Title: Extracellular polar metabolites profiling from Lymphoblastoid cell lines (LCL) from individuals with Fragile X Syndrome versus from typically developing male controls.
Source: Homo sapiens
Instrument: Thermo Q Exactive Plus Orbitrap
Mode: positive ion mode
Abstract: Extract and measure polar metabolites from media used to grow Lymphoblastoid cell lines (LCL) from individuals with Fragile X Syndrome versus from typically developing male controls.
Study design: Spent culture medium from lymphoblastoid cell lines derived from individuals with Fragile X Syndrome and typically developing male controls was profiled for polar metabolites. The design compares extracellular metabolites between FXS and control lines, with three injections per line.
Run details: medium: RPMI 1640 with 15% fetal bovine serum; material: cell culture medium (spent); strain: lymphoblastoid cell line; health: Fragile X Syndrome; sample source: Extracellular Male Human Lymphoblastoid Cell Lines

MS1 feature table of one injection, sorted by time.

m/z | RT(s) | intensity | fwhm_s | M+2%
357.933 | 589 | 3.5e5 | 32 | -
436.865 | 589 | 2.4e5 | 30 | -
358.875 | 589 | 1.9e5 | 29 | -
244.066 | 589 | 8.2e4 | 10 | -
684.200 | 589 | 5.8e4 | 65 | -
415.884 | 589 | 5.5e4 | 20 | -
87.100 | 589 | 4.2e4 | 43 | -
104.101 | 591 | 3.2e5 | 20 | -
104.141 | 591 | 2.8e5 | 16 | -
104.087 | 591 | 9.6e4 | 17 | -
104.127 | 591 | 8.7e4 | 22 | -
126.066 | 591 | 8.7e4 | 124 | -
163.133 | 591 | 6.8e4 | 59 | -
71.050 | 591 | 5.9e4 | 111 | -
104.136 | 591 | 5.9e4 | 14 | -
398.993 | 591 | 4.1e4 | 13 | -
104.097 | 592 | 3.1e5 | 16 | -
104.074 | 592 | 1.9e5 | 11 | -
104.120 | 592 | 1.7e5 | 17 | -
186.008 | 592 | 5.0e4 | 39 | -
391.883 | 592 | 4.7e4 | 29 | -
136.087 | 594 | 7.5e4 | 178 | -
240.924 | 594 | 6.8e4 | 39 | -
155.118 | 595 | 7.7e4 | 9 | -
685.201 | 595 | 6.3e4 | 32 | -
137.071 | 595 | 5.8e4 | 33 | -
379.915 | 597 | 1.9e5 | 40 | -
458.847 | 597 | 1.3e5 | 33 | -
160.983 | 597 | 6.1e4 | 57 | -
402.839 | 597 | 6.0e4 | 23 | -
166.097 | 597 | 5.7e4 | 13 | -
114.104 | 597 | 5.6e4 | 43 | -
413.865 | 597 | 4.8e4 | 59 | -
380.857 | 598 | 1.5e5 | 30 | -
428.275 | 598 | 9.7e4 | 178 | -
278.909 | 598 | 8.7e4 | 27 | -
922.276 | 598 | 8.3e4 | 10 | -
205.004 | 598 | 7.6e4 | 48 | -
316.906 | 598 | 7.4e4 | 35 | -
172.169 | 598 | 7.1e4 | 42 | -
414.863 | 598 | 6.9e4 | 46 | -
478.821 | 598 | 5.4e4 | 17 | -
83.050 | 598 | 4.2e4 | 7 | -
173.128 | 598 | 3.7e4 | 9 | -
284.196 | 599 | 2.9e5 | 144 | -
291.118 | 599 | 2.6e5 | 12 | -
228.086 | 599 | 1.1e5 | 13 | -
300.891 | 599 | 9.1e4 | 51 | -
298.092 | 599 | 8.8e4 | 14 | -
480.829 | 599 | 7.4e4 | 17 | -
204.007 | 599 | 7.2e4 | 7 | -
94.045 | 599 | 7.1e4 | 19 | -
130.162 | 599 | 7.0e4 | 10 | -
81.070 | 599 | 5.9e4 | 123 | -
156.149 | 599 | 5.5e4 | 83 | -
159.076 | 599 | 5.5e4 | 20 | -
485.289 | 599 | 5.3e4 | 97 | -
188.110 | 599 | 5.1e4 | 30 | -
179.126 | 599 | 4.3e4 | 13 | -
187.144 | 599 | 4.0e4 | 12 | -
192.138 | 599 | 3.3e4 | 13 | -
104.142 | 601 | 2.6e5 | 16 | -
104.117 | 601 | 2.4e5 | 19 | -
236.957 | 601 | 1.8e5 | 74 | -
300.983 | 601 | 1.6e5 | 46 | -
75.094 | 601 | 7.2e4 | 174 | -
127.123 | 601 | 6.6e4 | 45 | -
138.102 | 601 | 5.9e4 | 10 | -
171.153 | 601 | 5.5e4 | 17 | -
213.094 | 601 | 5.4e4 | 38 | -
157.994 | 601 | 5.4e4 | 28 | -
212.212 | 601 | 4.5e4 | 26 | -
100.051 | 601 | 4.5e4 | 12 | -
104.095 | 602 | 1.3e5 | 17 | -
137.107 | 602 | 6.9e4 | 52 | -
179.118 | 602 | 5.6e4 | 99 | -
158.081 | 602 | 3.7e4 | 31 | -
104.119 | 604 | 2.8e5 | 22 | -
124.041 | 604 | 2.3e5 | 30 | -
109.064 | 604 | 1.4e5 | 24 | -
86.084 | 604 | 4.1e4 | 14 | -
291.129 | 605 | 2.9e5 | 12 | -
237.954 | 605 | 1.3e5 | 46 | -
417.376 | 605 | 8.3e4 | 159 | -
120.102 | 605 | 6.7e4 | 19 | -
174.149 | 605 | 6.1e4 | 20 | -
283.122 | 605 | 4.6e4 | 16 | -
183.974 | 605 | 4.1e4 | 39 | -
186.112 | 605 | 3.9e4 | 14 | -
91.095 | 605 | 3.7e4 | 10 | -
215.102 | 605 | 3.2e4 | 16 | -
382.865 | 607 | 1.0e5 | 51 | -
163.098 | 607 | 4.6e4 | 42 | -
360.870 | 607 | 4.5e4 | 31 | -
133.101 | 607 | 4.4e4 | 23 | -
133.079 | 607 | 4.4e4 | 9 | -
709.513 | 607 | 4.2e4 | 52 | -
107.070 | 607 | 4.1e4 | 32 | -
126.076 | 607 | 4.1e4 | 19 | -
183.149 | 608 | 4.7e4 | 49 | -
333.140 | 608 | 4.0e4 | 7 | -
171.076 | 608 | 3.7e4 | 14 | -
291.166 | 610 | 2.7e5 | 13 | -
309.165 | 610 | 1.1e5 | 15 | -
281.938 | 610 | 9.8e4 | 42 | -
317.131 | 610 | 9.0e4 | 10 | -
958.899 | 610 | 5.4e4 | 10 | -
83.050 | 610 | 4.3e4 | 52 | -
112.040 | 610 | 4.1e4 | 10 | -
339.264 | 611 | 1.0e5 | 138 | -
277.139 | 611 | 1.0e5 | 13 | -
267.062 | 611 | 6.9e4 | 17 | -
322.873 | 611 | 5.8e4 | 39 | -
163.112 | 611 | 5.7e4 | 31 | -
266.108 | 611 | 5.6e4 | 26 | -
220.133 | 611 | 5.2e4 | 13 | -
519.370 | 611 | 4.5e4 | 83 | -
358.233 | 611 | 4.3e4 | 68 | -
180.138 | 611 | 2.9e4 | 6 | -
232.118 | 612 | 1.0e5 | 23 | -
305.097 | 612 | 4.3e4 | 12 | -
89.073 | 612 | 3.9e4 | 26 | -
74.102 | 612 | 3.7e4 | 20 | -
224.111 | 614 | 7.2e4 | 107 | -
200.201 | 614 | 4.1e4 | 23 | -
912.795 | 614 | 3.7e4 | 9 | -
176.092 | 614 | 3.4e4 | 12 | -
262.906 | 615 | 2.3e5 | 55 | -
259.956 | 615 | 9.4e4 | 42 | -
139.098 | 615 | 8.0e4 | 26 | -
427.094 | 615 | 7.9e4 | 12 | -
322.965 | 615 | 4.1e4 | 35 | -
157.097 | 615 | 3.9e4 | 23 | -
113.103 | 617 | 3.4e4 | 57 | -
130.097 | 618 | 6.4e4 | 38 | -
233.124 | 618 | 6.1e4 | 10 | -
483.014 | 618 | 5.1e4 | 10 | -
108.081 | 618 | 4.3e4 | 25 | -
170.081 | 618 | 3.7e4 | 35 | -
198.112 | 618 | 3.6e4 | 7 | -
166.097 | 618 | 3.2e4 | 79 | -
610.183 | 618 | 2.8e4 | 13 | -
181.097 | 618 | 2.8e4 | 9 | -
277.103 | 620 | 9.8e4 | 10 | -
370.073 | 620 | 8.9e4 | 12 | -
146.043 | 620 | 4.6e4 | 26 | -
108.056 | 620 | 4.5e4 | 20 | -
107.061 | 620 | 3.2e4 | 77 | -
912.594 | 620 | 3.1e4 | 25 | -
442.146 | 621 | 2.5e5 | 13 | -
295.093 | 621 | 1.5e5 | 12 | -
487.204 | 621 | 5.5e4 | 13 | -
154.122 | 621 | 4.3e4 | 17 | -
425.992 | 621 | 4.1e4 | 9 | -
164.070 | 621 | 2.6e4 | 13 | -
464.128 | 623 | 6.1e4 | 12 | -
143.118 | 623 | 3.8e4 | 17 | -
135.080 | 623 | 3.4e4 | 29 | -
160.152 | 623 | 3.1e4 | 50 | -
99.100 | 624 | 5.2e4 | 54 | -
284.888 | 624 | 4.5e4 | 16 | -
142.142 | 624 | 4.4e4 | 15 | -
122.096 | 624 | 3.9e4 | 77 | -
87.044 | 624 | 3.7e4 | 22 | -
146.117 | 624 | 2.8e4 | 9 | -
201.984 | 626 | 1.5e5 | 16 | -
303.920 | 626 | 9.0e4 | 33 | -
245.947 | 626 | 3.9e4 | 15 | -
685.201 | 626 | 3.1e4 | 17 | -
164.930 | 627 | 2.3e5 | 46 | -
129.139 | 627 | 8.0e4 | 23 | -
106.086 | 627 | 4.6e4 | 87 | -
241.179 | 627 | 4.0e4 | 12 | -
382.852 | 627 | 3.8e4 | 13 | -
130.123 | 629 | 1.2e5 | 35 | -
901.796 | 629 | 3.7e4 | 9 | -
186.112 | 629 | 3.3e4 | 15 | -
286.237 | 629 | 3.2e4 | 13 | -
110.097 | 629 | 3.1e4 | 25 | -
242.999 | 630 | 4.7e4 | 26 | -
192.050 | 630 | 4.4e4 | 12 | -
138.102 | 630 | 4.1e4 | 39 | -
221.149 | 630 | 3.8e4 | 12 | -
154.097 | 630 | 3.3e4 | 31 | -
260.997 | 630 | 3.2e4 | 9 | -
175.119 | 631 | 5.7e4 | 42 | -
180.102 | 631 | 4.0e4 | 70 | -
180.904 | 631 | 3.9e4 | 15 | -
188.129 | 631 | 3.4e4 | 7 | -
150.027 | 631 | 3.2e4 | 9 | -
689.209 | 631 | 2.9e4 | 12 | -
313.175 | 631 | 2.8e4 | 16 | -
86.084 | 631 | 2.6e4 | 13 | -
201.972 | 633 | 1.5e5 | 44 | -
89.108 | 633 | 6.9e4 | 34 | -
122.006 | 633 | 6.5e4 | 34 | -
203.140 | 633 | 6.2e4 | 9 | -
136.062 | 633 | 4.6e4 | 70 | -
186.912 | 633 | 4.0e4 | 28 | -
192.138 | 633 | 4.0e4 | 115 | -
